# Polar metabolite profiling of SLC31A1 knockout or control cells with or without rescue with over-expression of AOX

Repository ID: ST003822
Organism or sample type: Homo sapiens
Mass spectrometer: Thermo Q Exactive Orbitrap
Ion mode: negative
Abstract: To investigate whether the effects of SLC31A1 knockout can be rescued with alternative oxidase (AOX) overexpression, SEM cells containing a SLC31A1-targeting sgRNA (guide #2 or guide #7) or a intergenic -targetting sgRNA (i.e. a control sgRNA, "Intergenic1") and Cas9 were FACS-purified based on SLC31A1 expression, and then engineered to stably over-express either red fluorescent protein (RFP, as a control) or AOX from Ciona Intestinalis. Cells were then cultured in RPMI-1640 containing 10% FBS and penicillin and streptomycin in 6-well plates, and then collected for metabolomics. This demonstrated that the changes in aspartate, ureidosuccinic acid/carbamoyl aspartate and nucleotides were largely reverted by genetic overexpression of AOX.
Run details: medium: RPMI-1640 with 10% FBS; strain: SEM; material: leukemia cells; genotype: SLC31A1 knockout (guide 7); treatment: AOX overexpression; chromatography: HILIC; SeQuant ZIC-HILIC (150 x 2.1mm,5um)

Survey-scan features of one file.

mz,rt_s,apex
135.030,563,4.6e6
335.063,563,2.2e6
175.018,565,1.9e6
75.009,565,1.6e6
435.079,568,9.1e6
174.041,568,2.8e6
75.009,571,8.7e6
244.059,571,2.3e6
96.970,574,4.4e6
182.059,574,3.6e6
123.999,574,1.6e6
504.058,575,2.7e6
89.024,575,2.4e6
506.059,575,2.0e6
304.061,576,6.5e6
503.055,577,1.4e7
75.009,577,1.4e7
111.009,578,2.8e6
75.009,581,8.4e6
123.999,581,1.6e6
171.007,583,6.4e6
94.981,586,5.3e6
89.024,587,2.4e6
147.030,592,2.9e7
191.020,592,2.7e7
129.019,592,2.0e7
426.023,592,1.6e7
87.009,592,8.7e6
94.981,592,5.3e6
164.057,592,4.7e6
427.054,592,3.9e6
401.058,592,3.9e6
409.044,592,3.9e6
117.019,592,2.2e6
101.024,592,2.0e6
339.058,592,1.8e6
419.069,593,2.9e6
383.047,593,2.5e6
209.031,593,8.8e6
99.009,593,3.4e6
192.023,593,1.9e6
606.076,596,2.3e6
111.009,596,5.6e6
101.024,598,1.9e6
231.051,598,1.8e6
407.028,598,1.7e6
341.073,601,3.3e6
425.039,601,2.4e6
163.025,605,2.5e7
207.015,605,2.3e7
75.009,605,1.6e7
423.023,607,6.2e6
415.037,607,5.3e6
422.027,607,1.6e6
105.019,613,1.0e7
94.981,614,4.7e6
135.030,617,3.1e6
363.002,617,2.1e6
128.035,617,2.0e6
170.994,617,2.0e6
96.970,617,1.8e6
177.004,619,1.8e6
133.014,625,1.6e7
115.004,625,1.9e6
179.056,629,1.1e7
321.047,629,2.0e6
393.013,631,3.8e6
129.019,634,2.3e6
135.024,637,1.6e6
136.033,638,1.0e7
137.034,638,2.3e6
129.019,638,2.2e6
135.030,640,2.2e8
207.015,640,4.7e7
94.981,640,3.9e6
415.037,640,2.3e6
437.020,640,1.7e6
88.988,640,1.6e6
423.023,641,6.4e7
422.027,641,1.5e7
379.033,641,2.8e6
565.050,646,1.6e6
363.069,646,2.4e6
129.019,647,2.1e6
94.981,651,4.7e6
402.996,651,4.4e6
94.981,658,4.5e6
341.073,664,2.1e6
118.999,666,1.7e7
123.999,666,2.1e6
335.007,667,5.9e6
136.033,672,2.1e6
335.043,673,6.8e6
334.047,673,1.8e6
123.999,675,2.6e6
88.988,678,6.7e6
267.036,678,4.9e6
425.039,678,2.4e6
279.036,678,1.7e6
427.055,682,2.0e6
